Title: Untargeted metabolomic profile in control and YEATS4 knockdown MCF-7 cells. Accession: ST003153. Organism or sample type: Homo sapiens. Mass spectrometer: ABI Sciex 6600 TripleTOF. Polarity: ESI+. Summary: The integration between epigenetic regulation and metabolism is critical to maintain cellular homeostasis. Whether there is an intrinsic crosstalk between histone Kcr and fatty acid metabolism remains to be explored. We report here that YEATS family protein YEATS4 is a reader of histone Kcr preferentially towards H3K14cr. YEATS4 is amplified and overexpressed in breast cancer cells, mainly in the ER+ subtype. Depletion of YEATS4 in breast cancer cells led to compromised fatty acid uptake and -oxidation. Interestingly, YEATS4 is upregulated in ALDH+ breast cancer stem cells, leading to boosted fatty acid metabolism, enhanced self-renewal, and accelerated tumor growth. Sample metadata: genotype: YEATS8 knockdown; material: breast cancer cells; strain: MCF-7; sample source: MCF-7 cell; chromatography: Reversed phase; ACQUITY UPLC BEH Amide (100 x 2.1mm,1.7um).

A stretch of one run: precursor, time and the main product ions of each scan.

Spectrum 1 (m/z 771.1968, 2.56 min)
strong (>30%): 527.116
medium (5-30%): 184.078 395.060 545.129 673.547 771.196

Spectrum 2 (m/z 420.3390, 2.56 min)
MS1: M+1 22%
strong (>30%): 113.038
medium (5-30%): 420.334

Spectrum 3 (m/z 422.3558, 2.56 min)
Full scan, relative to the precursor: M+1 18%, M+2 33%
strong (>30%): 86.100 125.004 184.082 422.351
medium (5-30%): 60.081 420.331
weak (<5%): 67.058 71.085 87.097 95.086 109.103 133.096 135.089 136.069 166.076 172.208 175.836 179.114 186.799 210.071 223.148 263.117 267.121 268.987 283.025 321.007 327.935 331.329 337.843 344.118 349.121 408.854

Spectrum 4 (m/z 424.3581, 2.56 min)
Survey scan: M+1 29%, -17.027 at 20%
strong (>30%): 85.030 422.362 424.360
medium (5-30%): 60.089 69.073 83.088 86.096 87.096 89.061 97.100 99.929 109.103 114.981 119.055 125.006 134.160 135.119 136.060 137.101 144.108 163.159 175.151 180.904 184.088 185.069 186.080 193.131 203.146 212.192 219.214 253.108 272.182 287.195 307.202 311.996 323.191

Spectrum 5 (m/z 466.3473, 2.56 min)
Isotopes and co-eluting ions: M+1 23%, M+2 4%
strong (>30%): 466.350
medium (5-30%): 104.107 181.031 184.076 240.106
weak (<5%): 42.034 44.050 57.070 60.082 71.063 86.101 87.042 125.004 131.164 136.071 166.071 202.086 210.187 223.141 249.177 267.149 268.181 282.938 283.269 286.835 292.237 294.331 312.336 319.907 331.216 339.687 351.325 369.976 383.244 389.165 424.357

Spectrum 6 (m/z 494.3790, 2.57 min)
strong (>30%): 104.110 466.341 494.380
medium (5-30%): 181.029 184.078 240.113 322.360 340.371 476.367
weak (<5%): 44.054 58.069 72.083 80.948 82.943 86.103 95.856 97.108 111.128 125.001 155.011 163.901 166.071 215.881 229.050 250.799 267.960 308.726 335.883 339.289 364.992 372.285 398.966 400.941 420.340 473.748 492.850

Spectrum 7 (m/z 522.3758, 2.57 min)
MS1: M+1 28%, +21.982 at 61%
strong (>30%): 184.080

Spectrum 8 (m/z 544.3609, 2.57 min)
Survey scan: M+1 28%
strong (>30%): 184.080

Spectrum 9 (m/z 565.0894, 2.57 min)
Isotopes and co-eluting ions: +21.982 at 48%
strong (>30%): 184.084 321.014 395.059 527.112
medium (5-30%): 50.973 122.948 128.101 136.818 160.066 168.147 173.935 205.178 216.019 222.105 223.017 254.140 262.199 263.010 267.071 268.071 269.331 283.032 301.040 309.331 314.344 319.003 394.074 396.054 397.054 420.392 424.331 433.204 434.533 485.285 529.130 544.371

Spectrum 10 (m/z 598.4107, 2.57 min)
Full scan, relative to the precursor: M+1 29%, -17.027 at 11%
strong (>30%): 184.078
medium (5-30%): 598.408
weak (<5%): 395.059 580.401

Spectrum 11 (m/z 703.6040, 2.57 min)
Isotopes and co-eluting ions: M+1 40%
strong (>30%): 184.080
medium (5-30%): 703.600

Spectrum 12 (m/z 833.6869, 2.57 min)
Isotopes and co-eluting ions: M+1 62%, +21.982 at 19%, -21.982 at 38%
strong (>30%): 184.082 703.611
medium (5-30%): 833.698

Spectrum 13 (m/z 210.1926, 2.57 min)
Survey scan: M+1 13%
strong (>30%): 56.054 59.053 67.057 70.070 74.936 94.018 95.068 100.077 106.082 114.091 120.059 123.016 137.052 154.158 164.034 166.067 166.883 192.127
medium (5-30%): 135.161 135.881 136.096 139.989 142.864 143.124 143.833 144.939 148.149 149.085 150.063 151.085 153.115 156.103 168.056 174.015 175.989 177.916

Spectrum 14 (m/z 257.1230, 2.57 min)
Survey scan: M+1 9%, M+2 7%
strong (>30%): 108.047 125.075 240.095
medium (5-30%): 53.039 56.050 57.036 73.031 80.054 81.057 82.074 85.028 87.045 97.031 115.046 126.081 149.028 192.072 257.122

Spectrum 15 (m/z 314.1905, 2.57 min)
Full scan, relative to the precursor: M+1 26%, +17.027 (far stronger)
strong (>30%): 62.991 67.056 71.085 81.071 83.092 91.055 97.015 105.073 108.046 110.047 112.039 125.078 130.067 131.090 132.015 136.061 137.052 140.149 151.066 158.086 163.152 164.032 169.087 182.142 184.019 189.100 193.982 199.075 207.107 210.195 216.085 240.089 240.202 252.134 268.200 314.195

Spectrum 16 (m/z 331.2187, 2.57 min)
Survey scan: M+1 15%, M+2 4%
strong (>30%): 210.193 268.186
medium (5-30%): 81.071 95.087 97.013 137.047 225.138 251.156 285.209 286.195 314.190 331.219
weak (<5%): 76.024 86.008 93.071 132.016 173.139 240.189

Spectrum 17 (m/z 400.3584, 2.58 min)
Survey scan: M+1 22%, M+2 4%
strong (>30%): 85.031 400.362
medium (5-30%): 60.081 210.193 268.188 286.198 314.195 341.280
weak (<5%): 239.247

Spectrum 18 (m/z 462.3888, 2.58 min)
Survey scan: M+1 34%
strong (>30%): 184.076 400.356 462.392
medium (5-30%): 85.031 86.097 125.004 136.063 147.070 341.030 341.290
weak (<5%): 109.103 239.247

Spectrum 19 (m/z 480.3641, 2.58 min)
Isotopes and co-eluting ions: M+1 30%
strong (>30%): 480.363
medium (5-30%): 86.098 104.110 181.031 184.080 240.113
weak (<5%): 60.084 125.002 166.069 308.309 462.392

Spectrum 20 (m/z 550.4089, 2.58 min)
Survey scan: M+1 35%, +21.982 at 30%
strong (>30%): 184.080 480.369
medium (5-30%): 104.113 550.411
weak (<5%): 240.115

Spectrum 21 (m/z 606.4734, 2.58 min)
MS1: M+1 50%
strong (>30%): 184.076 606.469
medium (5-30%): 104.110 550.411 588.463
weak (<5%): 86.094 117.994 136.073 185.165 188.164 200.865 207.041 241.928 245.870 255.138 258.114 297.985 321.674 362.170 363.045 417.047 423.397 428.752 439.033 475.000 482.892 487.722 490.575 517.627 528.817 532.384 535.804 547.310 553.135 562.618 571.094

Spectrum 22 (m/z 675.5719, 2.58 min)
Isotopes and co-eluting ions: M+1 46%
strong (>30%): 184.080
medium (5-30%): 675.572

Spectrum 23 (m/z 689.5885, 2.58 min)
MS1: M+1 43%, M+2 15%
strong (>30%): 184.080
medium (5-30%): 675.569 689.591

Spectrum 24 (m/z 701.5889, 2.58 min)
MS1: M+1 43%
strong (>30%): 184.080
medium (5-30%): 701.592

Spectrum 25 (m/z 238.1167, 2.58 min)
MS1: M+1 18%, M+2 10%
strong (>30%): 120.085
medium (5-30%): 103.060

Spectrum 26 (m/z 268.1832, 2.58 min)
strong (>30%): 136.064
medium (5-30%): 223.979

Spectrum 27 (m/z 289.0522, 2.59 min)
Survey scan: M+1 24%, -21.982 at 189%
strong (>30%): 136.069
medium (5-30%): 69.037 87.984 99.030 101.072 103.030 113.039 153.102 158.037 169.038 172.088 175.155 176.902 177.971 179.221 181.072 185.831 188.150 189.783 190.189 191.132 191.908 193.153 195.069 196.158 199.047 200.147 202.996 205.053 206.192 207.105 212.157 213.911 227.196 232.808 250.192

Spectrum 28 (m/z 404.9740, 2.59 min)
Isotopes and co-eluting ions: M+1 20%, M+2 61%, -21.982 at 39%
strong (>30%): 87.980 289.050
medium (5-30%): 80.953 106.878 113.042 136.063 137.050 173.050 176.883 177.879 196.093 203.108 227.139 229.094 236.040 239.275 240.210 243.162 244.070 245.927 246.052 249.044 256.808 259.176 261.823 262.822 263.830 267.240 267.774 289.284 290.246 307.142 331.121 347.017 363.975 380.127

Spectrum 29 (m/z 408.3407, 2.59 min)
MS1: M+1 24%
strong (>30%): 125.004 408.342
medium (5-30%): 60.082 86.098 184.080
weak (<5%): 71.072 166.067

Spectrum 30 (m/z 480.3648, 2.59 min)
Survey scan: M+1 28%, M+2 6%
strong (>30%): 480.363
medium (5-30%): 86.098 104.109 125.002 181.032 240.108 408.336
weak (<5%): 60.083 184.080 308.308

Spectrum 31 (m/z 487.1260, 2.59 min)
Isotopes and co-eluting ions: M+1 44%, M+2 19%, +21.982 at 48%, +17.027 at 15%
strong (>30%): 480.366
medium (5-30%): 151.052 155.030 185.046 339.071 384.086
weak (<5%): 104.107 213.022 311.073

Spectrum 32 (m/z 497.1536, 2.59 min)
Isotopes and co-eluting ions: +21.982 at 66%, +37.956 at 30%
strong (>30%): 113.036 255.079
medium (5-30%): 43.018 58.065 69.035 71.013 97.032 99.033 101.881 114.050 115.011 120.080 139.117 141.037 151.057 153.047 155.027 159.052 183.050 184.078 191.047 195.060 213.059 219.074 227.086 253.072 273.089 308.311 308.713 339.066 349.094 364.973 385.108 398.957 400.952 402.936

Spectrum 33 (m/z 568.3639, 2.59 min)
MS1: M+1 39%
strong (>30%): 184.080
medium (5-30%): 568.372

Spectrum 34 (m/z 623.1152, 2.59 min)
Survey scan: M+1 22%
strong (>30%): 184.078 623.114
medium (5-30%): 136.066 549.109 568.369
weak (<5%): 72.905 125.010 133.071 135.016 151.021 177.813 199.110 246.880 255.782 259.219 262.064 263.053 292.886 295.088 316.080 341.014 378.991 395.009 413.078 450.055 499.103 511.264 521.525 527.089 538.276 542.863 550.328 553.908 562.361 575.447 591.083

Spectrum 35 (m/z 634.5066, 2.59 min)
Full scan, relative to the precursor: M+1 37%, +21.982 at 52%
strong (>30%): 104.109 634.511
medium (5-30%): 48.000 184.080 616.498 623.111 623.335
weak (<5%): 50.963 105.103 130.866 137.046 177.113 186.078 252.791 258.094 267.068 274.813 397.367 458.929 460.013 464.885 468.112 469.914 470.895 476.023 519.450 532.270 563.244 564.142 565.291 569.207 581.043 590.195 617.448 623.440 632.520

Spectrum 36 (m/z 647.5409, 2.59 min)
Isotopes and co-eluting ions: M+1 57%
strong (>30%): 184.080
medium (5-30%): 634.504 647.534

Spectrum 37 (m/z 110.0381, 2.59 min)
strong (>30%): 42.037 56.051 66.031 82.053 83.060 104.935
medium (5-30%): 42.960 46.959 51.079 53.013 54.037 54.938 55.057 55.948 58.000 62.940 63.074 63.951 65.042 67.042 76.037 78.033 79.050 80.052 80.966 81.920 83.919 85.976 87.038 87.911 88.056 89.097 90.128 93.045 94.953 100.904

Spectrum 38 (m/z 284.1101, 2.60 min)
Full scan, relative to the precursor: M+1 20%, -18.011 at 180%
strong (>30%): 110.038 119.040 136.066 137.051
medium (5-30%): 55.031 67.033 82.042 92.027 94.043
weak (<5%): 120.042

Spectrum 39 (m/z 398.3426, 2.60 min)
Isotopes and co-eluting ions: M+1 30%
strong (>30%): 85.032 398.342
medium (5-30%): 60.082 144.104 339.260

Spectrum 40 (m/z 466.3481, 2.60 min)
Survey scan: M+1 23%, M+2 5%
strong (>30%): 466.347
medium (5-30%): 86.099 104.109 181.026 184.082 240.108 294.323 398.345
weak (<5%): 44.050 60.081 71.074 85.030 97.100 125.005 166.067 235.887 312.339 339.273 392.312 433.113 448.345
